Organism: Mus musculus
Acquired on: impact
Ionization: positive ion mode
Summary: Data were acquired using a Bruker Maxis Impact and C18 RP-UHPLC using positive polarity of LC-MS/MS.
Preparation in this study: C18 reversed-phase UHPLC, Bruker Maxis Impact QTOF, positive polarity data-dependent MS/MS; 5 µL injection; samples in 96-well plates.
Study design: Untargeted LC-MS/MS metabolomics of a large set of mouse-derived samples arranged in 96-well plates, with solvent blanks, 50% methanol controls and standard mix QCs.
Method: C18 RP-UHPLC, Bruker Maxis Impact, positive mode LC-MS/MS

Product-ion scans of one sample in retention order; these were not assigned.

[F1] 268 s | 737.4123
strong (>30%): 183.1476 211.1423 217.0791 342.2361
medium (5-30%): 70.0649 110.0694 169.1326 189.0878 197.1254 223.1545 245.1835 251.1483 296.1947 316.1492 343.2384 461.7314 462.2312 510.2610 559.2366 615.3259 615.8281 672.3152

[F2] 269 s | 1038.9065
strong (>30%): 453.2414 653.3596 714.8749 715.3772 715.8813
medium (5-30%): 197.1265 234.1442 296.1940 340.1586 454.2457 522.2651 537.2964 583.3156 635.3419 636.3376 638.3508 654.3579 716.3799 834.4711 933.5339 1032.5955 1033.6016

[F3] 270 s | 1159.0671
strong (>30%): 661.3627 1159.0667
medium (5-30%): 217.1353 322.1854 340.1303 358.1408 425.2188 453.2135 471.2238 510.2348 511.2362 528.2427 581.3074 609.3025 627.3131 662.3661 824.4252 825.4283 971.4929 972.4952 1134.5573 1135.5579

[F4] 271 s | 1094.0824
strong (>30%): 339.2003 344.1253 410.2371 428.2588 656.3040 737.4620 738.4650 803.3715 866.5034 916.4557 970.5475 971.0496 994.5617 1029.5375 1094.0826
medium (5-30%): 183.1478 541.3419 557.3043 585.2662 670.3875 971.5518 995.5654

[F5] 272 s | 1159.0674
strong (>30%): 340.1311 510.2343 661.3630 1159.0665
medium (5-30%): 175.1183 199.1054 217.1357 322.1833 358.1412 425.2194 453.2120 471.2238 528.2446 581.3096 609.3039 627.3132 662.3664 824.4251 825.4297 971.4934 1134.5562 1135.5581

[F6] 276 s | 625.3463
strong (>30%): 622.0239
medium (5-30%): 540.0016 623.0273
weak (<5%): 136.0744 393.9665 413.9740 455.9823 475.9905 477.9857 541.0042 558.0133

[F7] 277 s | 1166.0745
strong (>30%): 340.1285 510.2332 675.3771 1166.0735
medium (5-30%): 217.1347 227.1001 341.1340 358.1406 425.2178 453.2137 471.2224 511.2381 528.2439 581.3051 609.3007 627.3113 676.3787 838.4416 839.4421 985.5073 1148.5730 1149.5746

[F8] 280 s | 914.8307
strong (>30%): 227.1015 249.1239 326.1685 340.1585 453.2426 455.2598 475.2187 583.3188 638.3463 653.3566
medium (5-30%): 199.1060 226.1171 296.1947 342.1790 425.2511 476.2236 537.2989 540.2726 584.3226 635.3481 654.3593 908.4838

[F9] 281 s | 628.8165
strong (>30%): 120.0800 223.1058 227.1007 295.1417
medium (5-30%): 121.0821 199.1066 217.1323 219.1489 228.1043 245.1258 267.1458 268.1513 296.1425 298.1760 326.1698 374.1669 394.2088 465.2492 471.2182
weak (<5%): 247.1414 316.1627 562.2957

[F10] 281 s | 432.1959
strong (>30%): 120.0795 399.6777
medium (5-30%): 103.0547 121.0818 228.0968 236.0989 326.1430 335.1545 340.1388 358.1608 400.1778 413.6755 422.6812

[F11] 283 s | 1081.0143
strong (>30%): 136.0742 227.1003 340.1843 505.2617
medium (5-30%): 120.0797 199.1073 228.1034 279.1664 341.1857 390.1630 487.2480 506.2649 510.2340 556.2722 591.7892 592.2924 627.3102 668.3240 669.3288 673.3243 673.8256 998.4595

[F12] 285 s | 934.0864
strong (>30%): 635.8490 636.3510
medium (5-30%): 120.0798 234.1417 278.1484 296.1585 367.2312 377.2174 395.2260 449.2321 526.2678 587.3246 636.8528 637.3535 649.3479 708.3254 709.3821 762.4303 821.4098 909.1296
weak (<5%): 571.2685 909.4688
